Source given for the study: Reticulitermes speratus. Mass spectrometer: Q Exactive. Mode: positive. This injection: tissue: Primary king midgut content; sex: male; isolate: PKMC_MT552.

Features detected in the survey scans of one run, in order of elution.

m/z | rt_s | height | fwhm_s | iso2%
271.2267 | 3278 | 4.1e4 | 167 | -
280.2634 | 3278 | 2.6e4 | 320 | -
251.0001 | 3280 | 3.7e4 | 736 | -
265.2161 | 3280 | 2.6e4 | 632 | -
304.1894 | 3280 | 2.5e4 | 31 | -
304.3109 | 3280 | 2.4e4 | 13 | -
790.5891 | 3282 | 3.1e4 | 32 | -
286.2376 | 3282 | 3.0e4 | 461 | -
344.1048 | 3282 | 2.1e4 | 36 | -
384.3470 | 3284 | 6.2e4 | 639 | -
379.0974 | 3284 | 5.3e4 | 432 | -
249.1848 | 3284 | 3.5e4 | 319 | -
262.0687 | 3287 | 2.7e4 | 65 | -
289.1406 | 3289 | 4.7e4 | 163 | -
328.0815 | 3291 | 2.6e4 | 97 | -
687.8777 | 3293 | 4.6e4 | 10 | -
260.1490 | 3293 | 2.9e4 | 81 | -
249.2060 | 3297 | 4.0e4 | 111 | -
313.2736 | 3297 | 2.6e4 | 116 | -
304.2336 | 3299 | 4.6e4 | 116 | -
659.5139 | 3299 | 2.7e4 | 98 | -
336.9094 | 3299 | 2.2e4 | 137 | -
335.9722 | 3301 | 2.2e4 | 145 | -
304.2716 | 3308 | 2.5e4 | 43 | -
443.0945 | 3310 | 2.6e4 | 62 | -
421.1502 | 3310 | 2.1e4 | 28 | -
304.1883 | 3314 | 2.6e4 | 23 | -
400.1199 | 3314 | 2.1e4 | 72 | -
245.0952 | 3316 | 4.0e4 | 141 | -
500.0416 | 3316 | 2.1e4 | 35 | -
254.2115 | 3323 | 3.4e4 | 412 | -
381.0183 | 3325 | 2.4e4 | 59 | -
253.0339 | 3327 | 4.6e4 | 437 | -
223.0636 | 3327 | 2.9e4 | 76 | -
532.8994 | 3327 | 2.4e4 | 30 | -
589.8955 | 3327 | 2.4e4 | 76 | -
291.2318 | 3327 | 2.1e4 | 95 | -
456.2202 | 3329 | 3.6e4 | 127 | -
273.2060 | 3329 | 2.6e4 | 425 | -
416.1696 | 3331 | 2.2e4 | 52 | -
304.3083 | 3335 | 2.7e4 | 58 | -
303.2170 | 3340 | 2.6e4 | 473 | -
485.0111 | 3340 | 2.1e4 | 76 | -
702.5367 | 3342 | 4.4e4 | 350 | -
257.2668 | 3342 | 2.4e4 | 48 | -
245.1942 | 3342 | 2.2e4 | 62 | -
542.1277 | 3342 | 2.1e4 | 50 | -
238.0498 | 3344 | 2.8e4 | 267 | -
225.1485 | 3347 | 3.6e4 | 148 | -
311.2941 | 3347 | 2.1e4 | 281 | -
336.1054 | 3349 | 2.5e4 | 434 | -
255.1954 | 3351 | 2.6e4 | 50 | -
287.2377 | 3351 | 2.3e4 | 57 | -
463.2286 | 3351 | 2.1e4 | 16 | -
272.0650 | 3353 | 4.2e4 | 353 | -
369.1251 | 3353 | 3.9e4 | 488 | -
388.3422 | 3353 | 3.0e4 | 100 | -
304.2717 | 3353 | 2.3e4 | 18 | -
447.3469 | 3353 | 2.3e4 | 72 | -
304.1917 | 3356 | 3.2e4 | 59 | -
285.2981 | 3360 | 5.6e4 | 468 | -
226.1591 | 3360 | 3.0e4 | 131 | -
386.9077 | 3360 | 2.3e4 | 219 | -
370.9817 | 3360 | 2.2e4 | 56 | -
394.3528 | 3362 | 4.7e4 | 448 | -
494.8115 | 3362 | 2.8e4 | 221 | -
337.0504 | 3362 | 2.7e4 | 214 | -
644.8230 | 3362 | 2.2e4 | 42 | -
255.1590 | 3367 | 2.9e4 | 163 | -
349.9978 | 3367 | 2.4e4 | 217 | -
406.9727 | 3369 | 2.3e4 | 11 | -
906.2603 | 3369 | 2.1e4 | 67 | -
615.4874 | 3371 | 2.6e4 | 158 | -
527.8596 | 3371 | 2.4e4 | 65 | -
532.8559 | 3371 | 2.4e4 | 35 | -
794.7234 | 3371 | 2.3e4 | 16 | -
341.3050 | 3371 | 2.3e4 | 49 | -
257.1746 | 3371 | 2.2e4 | 347 | -
263.0503 | 3373 | 3.3e4 | 19 | -
389.2688 | 3373 | 2.2e4 | 365 | -
513.0902 | 3378 | 9.5e4 | 366 | -
526.4317 | 3378 | 6.3e4 | 621 | -
283.2826 | 3378 | 2.9e4 | 31 | -
387.1358 | 3378 | 2.2e4 | 204 | -
391.0705 | 3379 | 4.2e4 | 267 | -
627.8202 | 3379 | 2.4e4 | 29 | -
242.1751 | 3379 | 2.3e4 | 46 | -
330.0790 | 3382 | 2.3e4 | 238 | -
280.1753 | 3382 | 2.1e4 | 159 | -
363.9939 | 3384 | 2.5e4 | 200 | -
272.2219 | 3384 | 2.3e4 | 308 | -
249.1484 | 3384 | 2.0e4 | 236 | -
251.2004 | 3386 | 6.2e4 | 967 | -
304.1884 | 3386 | 3.3e4 | 27 | -
822.7549 | 3386 | 2.2e4 | 62 | -
364.9863 | 3388 | 7.7e4 | 345 | -
412.1778 | 3388 | 4.5e4 | 368 | -
412.0743 | 3388 | 3.4e4 | 96 | -
344.1047 | 3391 | 2.0e4 | 25 | -
521.0204 | 3393 | 3.0e4 | 111 | -
230.2478 | 3393 | 3.0e4 | 257 | -
304.3034 | 3393 | 2.9e4 | 53 | -
485.0111 | 3395 | 2.1e4 | 78 | -
377.0184 | 3397 | 9.0e4 | 366 | -
251.1278 | 3397 | 5.0e4 | 579 | -
483.0154 | 3397 | 3.9e4 | 408 | -
410.7873 | 3397 | 2.4e4 | 76 | -
589.8954 | 3400 | 2.8e4 | 51 | -
304.2629 | 3400 | 2.7e4 | 21 | -
794.7232 | 3402 | 2.4e4 | 25 | -
304.2023 | 3407 | 2.6e4 | 28 | -
229.1992 | 3407 | 2.4e4 | 493 | -
244.1543 | 3409 | 2.3e4 | 149 | -
286.2013 | 3409 | 2.0e4 | 28 | -
598.0461 | 3414 | 2.9e4 | 180 | -
352.1193 | 3414 | 2.2e4 | 239 | -
482.4054 | 3416 | 5.6e4 | 513 | -
342.2637 | 3416 | 5.5e4 | 379 | -
403.0017 | 3416 | 2.4e4 | 356 | -
398.0220 | 3419 | 2.9e4 | 65 | -
387.9519 | 3419 | 2.9e4 | 168 | -
336.2381 | 3419 | 2.5e4 | 206 | -
430.0328 | 3419 | 2.3e4 | 195 | -
395.1421 | 3421 | 4.4e4 | 347 | -
489.0095 | 3421 | 2.8e4 | 340 | -
583.9939 | 3423 | 3.6e4 | 58 | -
251.0469 | 3423 | 2.8e4 | 135 | -
400.1198 | 3423 | 2.4e4 | 226 | -
347.9934 | 3426 | 4.5e4 | 75 | -
538.1447 | 3426 | 2.0e4 | 120 | -
237.1485 | 3428 | 2.1e4 | 82 | -
272.2219 | 3431 | 2.4e4 | 147 | -
304.2716 | 3433 | 2.9e4 | 61 | -
481.0153 | 3433 | 2.3e4 | 65 | -
221.0425 | 3433 | 2.1e4 | 38 | -
366.0040 | 3433 | 2.1e4 | 184 | -
291.2319 | 3433 | 2.1e4 | 73 | -
285.1540 | 3438 | 7.7e4 | 228 | -
519.7775 | 3438 | 2.1e4 | 25 | -
311.9302 | 3440 | 4.5e4 | 284 | -
571.4613 | 3440 | 2.5e4 | 88 | -
403.2037 | 3440 | 2.4e4 | 284 | -
354.8971 | 3442 | 2.4e4 | 228 | -
906.2593 | 3442 | 2.3e4 | 30 | -
350.0602 | 3442 | 2.1e4 | 47 | -
286.2012 | 3442 | 2.0e4 | 78 | -
274.2740 | 3444 | 4.2e4 | 324 | -
304.2628 | 3444 | 3.9e4 | 42 | -
293.8841 | 3444 | 3.8e4 | 274 | -
379.9795 | 3444 | 2.9e4 | 296 | -
527.4351 | 3444 | 2.5e4 | 49 | -
368.9852 | 3446 | 5.5e4 | 351 | -
630.7706 | 3448 | 5.7e4 | 35 | -
328.2846 | 3451 | 2.8e4 | 123 | -
244.1544 | 3453 | 2.9e4 | 117 | -
236.1726 | 3453 | 2.2e4 | 174 | -
438.0770 | 3456 | 3.8e4 | 137 | -
281.2474 | 3456 | 2.2e4 | 12 | -
435.0769 | 3458 | 3.3e4 | 185 | -
363.9941 | 3461 | 2.7e4 | 164 | -
229.1798 | 3461 | 2.1e4 | 52 | -
533.8297 | 3463 | 3.0e4 | 38 | -
235.0991 | 3463 | 2.9e4 | 159 | -
315.2527 | 3463 | 2.7e4 | 247 | -
292.1329 | 3463 | 2.6e4 | 231 | -
335.2214 | 3463 | 2.5e4 | 285 | -
396.1625 | 3463 | 2.4e4 | 246 | -
393.0298 | 3465 | 4.8e4 | 385 | -
429.8103 | 3465 | 2.3e4 | 28 | -
614.1805 | 3465 | 2.2e4 | 31 | -
304.2664 | 3468 | 6.6e4 | 199 | -
499.0375 | 3468 | 5.4e4 | 345 | -
262.0686 | 3468 | 3.1e4 | 128 | -
358.9953 | 3470 | 2.9e4 | 84 | -
361.9936 | 3470 | 2.8e4 | 24 | -
370.9818 | 3470 | 2.4e4 | 116 | -
614.4839 | 3472 | 5.3e4 | 675 | -
373.1286 | 3472 | 2.6e4 | 265 | -
281.1000 | 3475 | 5.9e4 | 461 | -
231.1591 | 3475 | 2.8e4 | 414 | -
267.1954 | 3475 | 2.0e4 | 29 | -
539.9538 | 3477 | 2.1e4 | 21 | -
690.8283 | 3480 | 3.5e4 | 95 | -
359.9469 | 3480 | 2.9e4 | 250 | -
542.9512 | 3480 | 2.2e4 | 56 | -
624.2364 | 3480 | 2.2e4 | 130 | -
408.0510 | 3482 | 4.9e4 | 397 | -
446.0070 | 3482 | 3.7e4 | 243 | -
296.2584 | 3482 | 2.3e4 | 331 | -
221.0472 | 3482 | 2.3e4 | 71 | -
330.0790 | 3482 | 2.2e4 | 95 | -
470.8119 | 3484 | 5.2e4 | 202 | -
515.8464 | 3484 | 3.1e4 | 68 | -
514.0928 | 3484 | 3.1e4 | 95 | -
582.8322 | 3484 | 3.0e4 | 114 | -
549.8775 | 3484 | 2.6e4 | 147 | -
266.1228 | 3484 | 2.4e4 | 316 | -
237.1485 | 3484 | 2.2e4 | 91 | -
363.9674 | 3487 | 5.7e4 | 263 | -
527.9070 | 3487 | 3.2e4 | 76 | -
595.8821 | 3487 | 2.9e4 | 173 | -
410.7873 | 3487 | 2.9e4 | 124 | -
277.9100 | 3487 | 2.7e4 | 274 | -
440.9684 | 3487 | 2.1e4 | 50 | -
292.1535 | 3489 | 3.7e4 | 275 | -
424.0250 | 3491 | 2.8e4 | 159 | -
590.9272 | 3494 | 6.0e4 | 182 | -
325.2920 | 3494 | 3.6e4 | 274 | -
304.1917 | 3496 | 2.8e4 | 107 | -
304.2336 | 3499 | 5.1e4 | 177 | -
273.1224 | 3499 | 3.0e4 | 128 | -
530.9013 | 3501 | 8.5e4 | 154 | -
453.7842 | 3501 | 6.0e4 | 204 | -
484.8975 | 3501 | 4.8e4 | 110 | -
536.9943 | 3501 | 2.8e4 | 272 | -
644.0156 | 3501 | 2.5e4 | 166 | -
259.0706 | 3501 | 2.3e4 | 395 | -
312.0685 | 3503 | 2.9e4 | 292 | -
392.9937 | 3503 | 2.8e4 | 57 | -
298.0166 | 3503 | 2.5e4 | 201 | -
416.1788 | 3503 | 2.5e4 | 34 | -
532.8558 | 3503 | 2.5e4 | 161 | -
371.3157 | 3506 | 6.0e4 | 1021 | -
282.1466 | 3506 | 2.1e4 | 71 | -
634.9608 | 3508 | 7.4e4 | 212 | -
587.9528 | 3508 | 4.0e4 | 100 | -
381.0184 | 3508 | 2.2e4 | 71 | -
463.1971 | 3508 | 2.2e4 | 55 | -
599.8040 | 3508 | 2.1e4 | 50 | -
579.8350 | 3511 | 3.7e4 | 69 | -
378.2640 | 3511 | 2.4e4 | 393 | -
808.7399 | 3511 | 2.1e4 | 31 | -
551.7987 | 3513 | 5.1e4 | 98 | -
335.0847 | 3513 | 2.9e4 | 257 | -
509.8492 | 3513 | 2.7e4 | 107 | -
354.9328 | 3513 | 2.3e4 | 154 | -
672.8181 | 3513 | 2.1e4 | 69 | -
278.1015 | 3515 | 3.8e4 | 330 | -
542.9514 | 3515 | 2.1e4 | 62 | -
531.9053 | 3515 | 2.1e4 | 67 | -
451.8144 | 3518 | 4.5e4 | 88 | -
552.8746 | 3518 | 3.5e4 | 110 | -
644.8225 | 3518 | 2.9e4 | 112 | -
478.7753 | 3518 | 2.8e4 | 122 | -
387.1358 | 3518 | 2.7e4 | 156 | -
453.8097 | 3518 | 2.4e4 | 113 | -
289.2275 | 3520 | 6.6e4 | 989 | -
531.8721 | 3520 | 4.7e4 | 184 | -
732.8755 | 3520 | 3.7e4 | 74 | -
304.2716 | 3520 | 2.6e4 | 64 | -
820.7399 | 3520 | 2.2e4 | 21 | -
332.2794 | 3522 | 4.0e4 | 145 | -
267.1590 | 3522 | 2.9e4 | 186 | -
283.2630 | 3522 | 2.8e4 | 299 | -
468.8457 | 3525 | 8.8e4 | 147 | -
304.3006 | 3525 | 2.7e4 | 52 | -
509.8730 | 3525 | 2.4e4 | 81 | -
335.2213 | 3525 | 2.2e4 | 79 | -
420.9889 | 3527 | 2.6e4 | 227 | -
527.8594 | 3527 | 2.6e4 | 137 | -
304.2249 | 3527 | 2.2e4 | 31 | -
589.8949 | 3527 | 2.1e4 | 105 | -
498.0440 | 3530 | 2.8e4 | 334 | -
528.8749 | 3532 | 6.0e4 | 182 | -
362.0454 | 3532 | 5.3e4 | 383 | -
394.0684 | 3532 | 5.0e4 | 363 | -
529.8582 | 3532 | 3.4e4 | 117 | -
494.7495 | 3532 | 2.6e4 | 144 | -
663.4541 | 3532 | 2.2e4 | 93 | -
481.8881 | 3534 | 6.9e4 | 166 | -
511.8720 | 3534 | 5.2e4 | 119 | -
532.8987 | 3534 | 4.8e4 | 67 | -
427.8146 | 3534 | 4.7e4 | 110 | -
252.1018 | 3534 | 3.3e4 | 265 | -
260.0344 | 3534 | 2.8e4 | 65 | -
471.8467 | 3534 | 2.4e4 | 177 | -
627.8200 | 3534 | 2.4e4 | 65 | -
537.9530 | 3534 | 2.1e4 | 86 | -
304.2664 | 3537 | 6.2e4 | 48 | -
472.8407 | 3537 | 4.6e4 | 140 | -
408.7864 | 3537 | 3.2e4 | 62 | -
541.9114 | 3537 | 3.1e4 | 186 | -
635.9620 | 3537 | 2.6e4 | 154 | -
512.8488 | 3537 | 2.3e4 | 236 | -
465.1443 | 3537 | 2.2e4 | 171 | -
389.9517 | 3537 | 2.2e4 | 52 | -
445.4084 | 3537 | 2.1e4 | 19 | -
260.1491 | 3539 | 2.4e4 | 154 | -
366.2275 | 3539 | 2.2e4 | 50 | -
234.0912 | 3539 | 2.1e4 | 46 | -
307.2559 | 3539 | 2.1e4 | 95 | -
467.8347 | 3541 | 4.2e4 | 195 | -
576.9065 | 3541 | 2.9e4 | 156 | -
538.7995 | 3541 | 2.9e4 | 124 | -
447.3470 | 3541 | 2.4e4 | 161 | -
246.1699 | 3544 | 3.4e4 | 257 | -
269.1746 | 3544 | 2.9e4 | 84 | -
521.7727 | 3546 | 8.1e4 | 202 | -
482.8970 | 3546 | 3.4e4 | 122 | -
422.1030 | 3549 | 8.6e4 | 444 | -
296.2583 | 3549 | 2.4e4 | 34 | -
601.9689 | 3551 | 4.1e4 | 24 | -
233.1536 | 3551 | 2.9e4 | 161 | -
565.8509 | 3551 | 2.6e4 | 72 | -
465.8668 | 3551 | 2.5e4 | 182 | -
657.9244 | 3551 | 2.4e4 | 248 | -
431.9550 | 3551 | 2.3e4 | 164 | -
655.9248 | 3551 | 2.3e4 | 100 | -
361.9938 | 3551 | 2.3e4 | 26 | -
243.0427 | 3553 | 3.6e4 | 233 | -
598.8069 | 3553 | 3.2e4 | 24 | -
535.8247 | 3556 | 8.7e4 | 212 | -
631.9630 | 3556 | 6.0e4 | 212 | -
241.2036 | 3556 | 4.1e4 | 26 | -
583.9583 | 3556 | 3.6e4 | 142 | -
270.2143 | 3556 | 3.0e4 | 180 | -
615.4875 | 3556 | 2.6e4 | 24 | -
906.2613 | 3556 | 2.5e4 | 19 | -
659.5141 | 3556 | 2.2e4 | 50 | -
396.1626 | 3556 | 2.0e4 | 22 | -
346.0318 | 3558 | 2.8e4 | 208 | -
309.8579 | 3558 | 2.6e4 | 77 | -
423.1054 | 3558 | 2.4e4 | 52 | -
370.9816 | 3558 | 2.1e4 | 29 | -
295.9565 | 3561 | 4.1e4 | 36 | -
570.9086 | 3561 | 3.1e4 | 140 | -
466.8503 | 3561 | 3.1e4 | 29 | -
648.0102 | 3561 | 2.6e4 | 77 | -
429.8101 | 3561 | 2.2e4 | 24 | -
626.7763 | 3561 | 2.0e4 | 67 | -
243.1591 | 3563 | 2.3e4 | 347 | -
378.0195 | 3566 | 7.5e4 | 337 | -
541.9465 | 3566 | 6.8e4 | 221 | -
359.9934 | 3566 | 6.0e4 | 303 | -
436.3422 | 3566 | 3.4e4 | 130 | -
550.8759 | 3566 | 3.3e4 | 88 | -
327.9043 | 3566 | 3.0e4 | 22 | -
535.7518 | 3566 | 2.9e4 | 88 | -
428.0485 | 3566 | 2.6e4 | 154 | -
567.9111 | 3566 | 2.2e4 | 164 | -
289.2368 | 3566 | 2.2e4 | 60 | -
538.7489 | 3566 | 2.1e4 | 93 | -
467.8501 | 3568 | 6.2e4 | 107 | -
276.1210 | 3568 | 5.4e4 | 363 | -
380.0561 | 3568 | 4.4e4 | 200 | -
382.0218 | 3568 | 4.1e4 | 339 | -
595.8090 | 3568 | 3.5e4 | 65 | -
